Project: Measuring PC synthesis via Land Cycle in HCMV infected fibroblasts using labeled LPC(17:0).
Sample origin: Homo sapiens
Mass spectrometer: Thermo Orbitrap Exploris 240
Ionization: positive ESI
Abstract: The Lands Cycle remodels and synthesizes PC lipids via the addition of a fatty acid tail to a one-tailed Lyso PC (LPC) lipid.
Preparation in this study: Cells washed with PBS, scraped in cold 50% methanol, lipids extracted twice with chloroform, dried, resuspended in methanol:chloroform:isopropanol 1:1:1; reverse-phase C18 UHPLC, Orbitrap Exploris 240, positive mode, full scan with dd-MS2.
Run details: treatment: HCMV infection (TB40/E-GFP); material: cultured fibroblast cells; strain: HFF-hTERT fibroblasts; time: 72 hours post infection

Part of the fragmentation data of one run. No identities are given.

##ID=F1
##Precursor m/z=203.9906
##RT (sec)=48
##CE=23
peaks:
203.991/100%
202.078/89%
76.007/15%
186.964/13%
139.818/13%
//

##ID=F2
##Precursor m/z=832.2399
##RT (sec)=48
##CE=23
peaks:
355.070/100%
299.063/34%
281.051/28%
415.038/21%
239.094/21%
359.029/19%
429.090/15%
107.967/13%
596.342/13%
447.755/11%
349.868/11%
464.021/10%
254.315/10%
537.099/10%
120.875/10%
563.327/10%
89.865/9%
//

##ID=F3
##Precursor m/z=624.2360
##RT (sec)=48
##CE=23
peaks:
291.168/100%
363.050/90%
350.026/86%
104.008/85%
//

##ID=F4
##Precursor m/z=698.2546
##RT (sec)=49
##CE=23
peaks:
228.972/100%
332.935/86%
662.690/83%
202.149/83%
457.273/79%
131.166/79%
93.070/78%
//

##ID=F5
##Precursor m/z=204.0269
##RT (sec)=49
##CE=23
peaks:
204.027/100%
88.978/22%
//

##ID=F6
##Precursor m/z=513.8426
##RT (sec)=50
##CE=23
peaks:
268.077/100%
339.819/95%
420.070/91%
258.173/90%
228.966/89%
//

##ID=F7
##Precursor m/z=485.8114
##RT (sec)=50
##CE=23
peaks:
352.140/100%
228.960/97%
229.746/94%
//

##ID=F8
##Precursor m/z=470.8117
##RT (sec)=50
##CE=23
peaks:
72.052/100%
224.918/100%
263.152/99%
413.854/90%
293.967/90%
115.038/89%
326.911/88%
215.272/87%
62.948/86%
77.009/85%
222.893/85%
85.065/84%
//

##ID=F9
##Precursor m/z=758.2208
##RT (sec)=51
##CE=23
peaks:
299.062/100%
429.089/82%
281.051/64%
503.107/61%
415.037/53%
355.070/52%
359.028/47%
239.095/24%
221.085/19%
341.019/18%
225.043/15%
149.045/14%
295.103/11%
202.089/10%
758.221/10%
489.055/8%
475.002/7%
531.186/7%
88.978/7%
179.958/7%
534.359/6%
113.059/6%
//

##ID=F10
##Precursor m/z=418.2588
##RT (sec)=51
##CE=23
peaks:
88.978/100%
243.757/83%
117.898/80%
207.932/79%
222.778/79%
219.807/77%
86.022/73%
//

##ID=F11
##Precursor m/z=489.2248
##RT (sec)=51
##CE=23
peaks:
489.225/100%
173.944/5%
228.973/5%
210.179/5%
474.026/5%
//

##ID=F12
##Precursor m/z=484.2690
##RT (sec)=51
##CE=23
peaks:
274.103/100%
416.888/100%
206.245/97%
358.427/96%
148.067/94%
458.548/90%
//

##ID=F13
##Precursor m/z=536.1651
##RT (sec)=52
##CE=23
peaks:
202.089/100%
299.062/70%
201.864/57%
281.052/57%
96.114/54%
146.114/53%
174.039/53%
284.772/51%
159.206/50%
262.976/49%
226.270/48%
//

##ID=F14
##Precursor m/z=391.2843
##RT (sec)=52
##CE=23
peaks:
59.087/100%
74.891/95%
283.194/94%
172.038/94%
//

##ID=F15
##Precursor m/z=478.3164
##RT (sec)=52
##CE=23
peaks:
202.090/100%
175.930/56%
287.705/49%
50.964/49%
74.982/47%
//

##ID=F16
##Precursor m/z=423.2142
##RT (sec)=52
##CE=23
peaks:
423.213/100%
202.089/11%
162.823/6%
79.082/6%
68.992/5%
57.936/5%
70.898/5%
//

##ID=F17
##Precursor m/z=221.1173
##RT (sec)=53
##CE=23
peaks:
221.117/100%
90.977/17%
165.055/6%
70.024/4%
//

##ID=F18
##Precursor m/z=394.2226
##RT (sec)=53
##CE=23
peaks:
228.963/100%
78.907/85%
231.170/70%
//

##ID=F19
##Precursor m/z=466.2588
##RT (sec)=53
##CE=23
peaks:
314.266/100%
71.098/96%
290.803/93%
228.967/91%
146.019/81%
366.914/79%
139.921/79%
417.206/77%
213.151/77%
313.738/74%
143.933/73%
312.700/70%
//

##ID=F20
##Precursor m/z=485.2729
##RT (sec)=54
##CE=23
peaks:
202.090/100%
485.278/70%
235.123/57%
358.708/50%
428.347/49%
311.845/49%
116.962/49%
72.102/46%
//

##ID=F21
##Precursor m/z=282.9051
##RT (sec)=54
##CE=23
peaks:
203.085/100%
216.226/22%
182.056/21%
81.970/20%
121.045/19%
//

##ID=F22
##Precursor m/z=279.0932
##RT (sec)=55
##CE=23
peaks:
279.093/100%
204.941/9%
232.002/8%
96.072/7%
//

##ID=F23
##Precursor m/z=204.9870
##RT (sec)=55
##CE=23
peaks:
204.987/100%
88.978/23%
202.090/14%
94.862/9%
//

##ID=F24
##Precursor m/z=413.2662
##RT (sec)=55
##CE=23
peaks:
413.266/100%
78.884/14%
161.943/13%
246.841/13%
76.053/13%
224.103/13%
246.257/11%
309.769/11%
271.316/10%
//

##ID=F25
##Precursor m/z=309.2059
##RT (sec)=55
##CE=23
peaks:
228.970/100%
233.179/78%
228.957/73%
59.913/73%
282.706/72%
158.865/69%
160.994/69%
104.125/67%
185.849/63%
//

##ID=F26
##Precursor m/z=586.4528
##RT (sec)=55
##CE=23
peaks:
263.874/100%
362.254/99%
290.316/93%
277.117/90%
246.007/85%
134.924/83%
//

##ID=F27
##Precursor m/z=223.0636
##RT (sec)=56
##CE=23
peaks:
223.063/100%
149.113/20%
67.972/18%
//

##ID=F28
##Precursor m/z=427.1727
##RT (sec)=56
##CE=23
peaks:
427.174/100%
174.893/19%
56.931/18%
321.773/18%
218.815/18%
284.922/17%
195.853/16%
175.919/16%
//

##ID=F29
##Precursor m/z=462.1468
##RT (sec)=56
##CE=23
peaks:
203.086/100%
347.159/26%
278.023/25%
123.908/22%
154.009/22%
234.104/22%
312.912/21%
60.915/21%
328.766/20%
230.742/20%
310.304/19%
147.165/19%
//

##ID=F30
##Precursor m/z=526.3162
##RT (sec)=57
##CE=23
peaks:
88.978/100%
152.074/84%
498.180/77%
454.315/75%
457.360/71%
//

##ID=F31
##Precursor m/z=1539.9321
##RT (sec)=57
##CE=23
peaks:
218.119/100%
1142.191/99%
1213.250/99%
816.161/98%
333.538/95%
267.029/90%
337.687/89%
311.452/84%
//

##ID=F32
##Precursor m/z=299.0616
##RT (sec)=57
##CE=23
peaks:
228.963/100%
225.128/84%
73.929/55%
133.127/54%
235.275/53%
//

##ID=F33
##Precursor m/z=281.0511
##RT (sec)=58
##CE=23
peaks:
228.967/100%
281.050/75%
278.239/33%
252.055/29%
51.034/22%
182.967/22%
//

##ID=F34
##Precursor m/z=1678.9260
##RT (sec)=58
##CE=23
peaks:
436.604/100%
1414.791/100%
550.020/91%
1360.832/85%
498.506/76%
//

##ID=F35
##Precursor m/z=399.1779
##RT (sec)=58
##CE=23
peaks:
399.177/100%
228.969/3%
379.466/2%
141.907/2%
128.101/2%
//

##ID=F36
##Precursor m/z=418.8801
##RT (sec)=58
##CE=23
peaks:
202.090/100%
228.969/86%
309.043/52%
166.116/48%
329.167/47%
111.101/45%
135.824/45%
85.108/42%
//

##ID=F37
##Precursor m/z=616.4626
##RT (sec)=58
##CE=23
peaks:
92.844/100%
168.706/100%
411.339/99%
117.357/98%
128.762/97%
84.152/94%
175.472/93%
81.387/92%
349.280/91%
90.244/90%
77.992/90%
75.783/86%
199.612/83%
100.554/77%
//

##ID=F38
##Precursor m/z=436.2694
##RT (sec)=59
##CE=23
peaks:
228.964/100%
243.238/85%
214.898/82%
404.668/79%
90.125/74%
145.938/74%
58.954/73%
198.124/68%
//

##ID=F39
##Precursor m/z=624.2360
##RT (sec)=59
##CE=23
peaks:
456.900/100%
218.929/99%
370.386/92%
109.911/90%
510.373/88%
597.492/87%
//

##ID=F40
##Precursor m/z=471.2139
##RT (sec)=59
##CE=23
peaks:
471.214/100%
228.969/18%
90.066/15%
118.838/14%
222.994/13%
67.029/13%
63.919/13%
187.242/12%
69.906/12%
177.822/11%
//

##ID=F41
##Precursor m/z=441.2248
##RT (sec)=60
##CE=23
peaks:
441.225/100%
228.961/4%
73.983/4%
234.912/3%
99.018/3%
//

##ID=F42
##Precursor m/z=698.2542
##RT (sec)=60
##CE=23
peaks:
369.122/100%
239.095/91%
202.090/81%
230.881/51%
491.530/50%
674.990/50%
136.098/49%
107.967/48%
529.302/44%
511.620/43%
//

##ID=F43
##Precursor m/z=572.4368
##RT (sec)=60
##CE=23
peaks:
308.288/100%
72.894/96%
417.468/94%
88.978/84%
154.175/80%
//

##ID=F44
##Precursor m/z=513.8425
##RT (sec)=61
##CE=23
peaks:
476.811/100%
367.001/92%
449.003/91%
498.157/90%
234.806/87%
270.796/81%
148.010/78%
390.324/76%
//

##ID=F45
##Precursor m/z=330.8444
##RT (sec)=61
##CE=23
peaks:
294.367/100%
148.819/89%
121.849/82%
163.193/79%
//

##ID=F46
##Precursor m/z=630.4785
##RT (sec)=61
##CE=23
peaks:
71.055/100%
73.946/88%
246.056/88%
312.385/88%
//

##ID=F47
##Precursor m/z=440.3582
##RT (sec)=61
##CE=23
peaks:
202.077/100%
134.861/16%
135.167/16%
264.322/15%
157.960/15%
160.887/14%
57.948/14%
//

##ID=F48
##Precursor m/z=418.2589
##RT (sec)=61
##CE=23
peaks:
202.078/100%
228.969/26%
107.954/16%
214.183/15%
292.255/14%
57.928/13%
191.789/13%
346.964/12%
185.145/12%
104.940/12%
52.965/12%
//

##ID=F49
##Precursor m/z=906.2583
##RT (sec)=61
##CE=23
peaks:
202.078/100%
429.090/48%
355.069/40%
328.278/21%
489.825/20%
624.106/20%
198.844/19%
183.829/18%
459.517/16%
//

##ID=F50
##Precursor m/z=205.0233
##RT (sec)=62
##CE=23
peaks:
205.023/100%
202.078/52%
88.978/17%
61.088/8%
94.923/7%
84.891/7%
195.033/7%
//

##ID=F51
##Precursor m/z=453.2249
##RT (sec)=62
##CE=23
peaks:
202.078/100%
453.224/63%
278.167/16%
229.832/15%
203.083/15%
283.077/15%
202.223/13%
//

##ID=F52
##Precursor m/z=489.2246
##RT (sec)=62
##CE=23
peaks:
489.225/100%
202.078/29%
203.083/5%
439.726/5%
312.720/5%
146.901/5%
138.954/5%
274.121/4%
113.911/4%
330.059/4%
//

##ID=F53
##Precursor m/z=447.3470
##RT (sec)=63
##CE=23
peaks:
202.078/100%
299.674/17%
184.904/17%
269.309/16%
356.228/16%
100.984/15%
210.101/14%
138.858/13%
72.968/13%
//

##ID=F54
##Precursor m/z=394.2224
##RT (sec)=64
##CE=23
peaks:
88.978/100%
133.837/84%
199.163/82%
54.908/77%
385.448/69%
51.902/65%
//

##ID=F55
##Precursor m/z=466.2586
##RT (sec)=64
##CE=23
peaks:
281.919/100%
411.387/87%
109.993/85%
370.925/79%
79.073/78%
380.901/76%
113.116/76%
143.107/71%
//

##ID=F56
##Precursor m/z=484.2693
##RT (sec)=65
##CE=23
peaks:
484.275/100%
371.122/33%
81.925/32%
249.853/32%
54.044/31%
//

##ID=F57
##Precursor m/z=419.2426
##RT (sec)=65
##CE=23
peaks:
314.051/100%
50.734/96%
338.992/85%
246.203/85%
63.784/82%
53.503/79%
173.396/77%
110.749/75%
63.304/74%
52.666/72%
//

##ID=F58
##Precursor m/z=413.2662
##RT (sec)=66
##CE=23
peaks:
413.266/100%
228.972/49%
382.717/16%
258.996/15%
86.113/15%
55.909/14%
389.898/13%
//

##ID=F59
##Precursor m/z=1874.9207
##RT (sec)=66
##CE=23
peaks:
353.226/100%
459.727/99%
608.723/99%
384.270/99%
387.598/94%
584.225/89%
224.972/87%
378.820/85%
186.012/84%
320.785/80%
270.166/79%
//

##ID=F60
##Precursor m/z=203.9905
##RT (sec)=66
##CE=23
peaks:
203.991/100%
190.652/13%
92.455/12%
50.089/12%
58.794/12%
136.480/12%
167.753/12%
101.811/12%
59.556/12%
78.736/11%
//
